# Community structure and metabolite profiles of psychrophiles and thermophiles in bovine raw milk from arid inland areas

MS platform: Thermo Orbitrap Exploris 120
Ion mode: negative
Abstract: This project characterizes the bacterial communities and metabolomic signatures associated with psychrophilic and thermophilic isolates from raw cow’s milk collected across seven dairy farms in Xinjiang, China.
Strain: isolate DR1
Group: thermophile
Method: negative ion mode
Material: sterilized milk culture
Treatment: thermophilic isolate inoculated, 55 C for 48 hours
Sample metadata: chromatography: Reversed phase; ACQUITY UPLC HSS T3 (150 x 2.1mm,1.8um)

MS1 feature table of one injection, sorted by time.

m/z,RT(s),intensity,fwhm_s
705.473,413,1.7e5,12
823.539,413,1.4e5,4
641.202,413,1.4e5,3
735.481,413,1.4e5,7
756.595,413,1.3e5,4
843.598,413,1.1e5,2
765.498,413,2.3e5,1
525.364,413,2.5e5,2
546.386,413,2.0e5,2
521.314,413,1.8e5,2
569.370,413,1.8e5,14
483.281,413,1.2e5,3
689.516,413,1.2e5,10
313.276,413,1.1e5,3
891.174,413,1.1e5,2
477.326,413,2.0e5,3
739.978,413,1.8e5,7
467.449,413,1.7e5,6
700.171,413,1.5e5,2
747.567,413,1.4e5,5
730.973,413,1.4e5,9
763.405,413,1.2e5,3
670.456,414,2.5e5,19
297.048,414,2.4e5,3
699.984,414,1.7e5,1
715.131,414,1.5e5,5
473.875,414,1.2e5,6
218.853,414,1.1e5,3
543.293,414,2.0e5,2
593.264,414,1.7e5,2
731.485,414,1.7e5,9
730.579,414,1.7e5,17
675.395,414,1.4e5,7
740.483,414,2.5e5,14
743.547,414,2.5e5,13
580.868,414,2.2e5,21
137.892,414,1.8e5,1
132.901,414,1.6e5,3
598.508,414,1.6e5,4
877.715,414,1.5e5,13
873.641,414,1.3e5,3
639.123,414,1.2e5,4
855.601,414,1.0e5,3
862.556,415,2.2e5,24
664.485,415,1.9e5,1
476.348,415,1.8e5,1
903.594,415,1.7e5,6
801.562,415,1.6e5,3
703.458,415,1.4e5,14
710.472,415,1.4e5,3
865.590,415,1.4e5,5
405.091,415,1.2e5,2
954.749,415,1.9e5,13
116.934,415,1.8e5,4
503.399,415,1.8e5,1
712.490,415,1.7e5,12
576.433,416,1.9e5,2
465.343,416,1.5e5,6
688.359,416,2.2e5,2
513.221,416,2.0e5,4
325.218,416,1.6e5,3
256.237,416,1.1e5,4
545.330,416,2.3e5,23
726.628,416,1.7e5,14
959.742,416,1.7e5,4
339.201,416,1.7e5,7
729.538,416,1.5e5,8
767.544,416,1.4e5,4
581.372,416,1.3e5,3
586.418,416,2.4e5,3
368.978,416,1.7e5,7
641.202,416,1.6e5,2
311.170,416,1.5e5,7
735.519,416,1.5e5,6
615.513,416,1.5e5,6
565.362,416,1.3e5,4
679.494,416,1.3e5,4
983.543,416,1.2e5,2
814.481,416,1.1e5,1
130.088,417,1.8e5,109
699.600,417,1.7e5,18
836.333,417,1.7e5,5
520.179,417,1.6e5,6
313.276,417,1.5e5,4
213.187,417,1.4e5,2
508.106,417,1.2e5,2
692.503,417,1.2e5,2
769.577,417,2.1e5,21
770.579,417,1.7e5,17
576.187,417,1.6e5,18
439.106,417,1.5e5,2
823.581,417,1.2e5,2
751.512,417,1.2e5,4
705.507,417,1.2e5,7
311.260,417,1.9e5,10
776.556,417,1.8e5,18
687.499,417,1.8e5,3
100.961,417,1.3e5,4
529.291,417,1.1e5,4
707.283,418,2.1e5,42
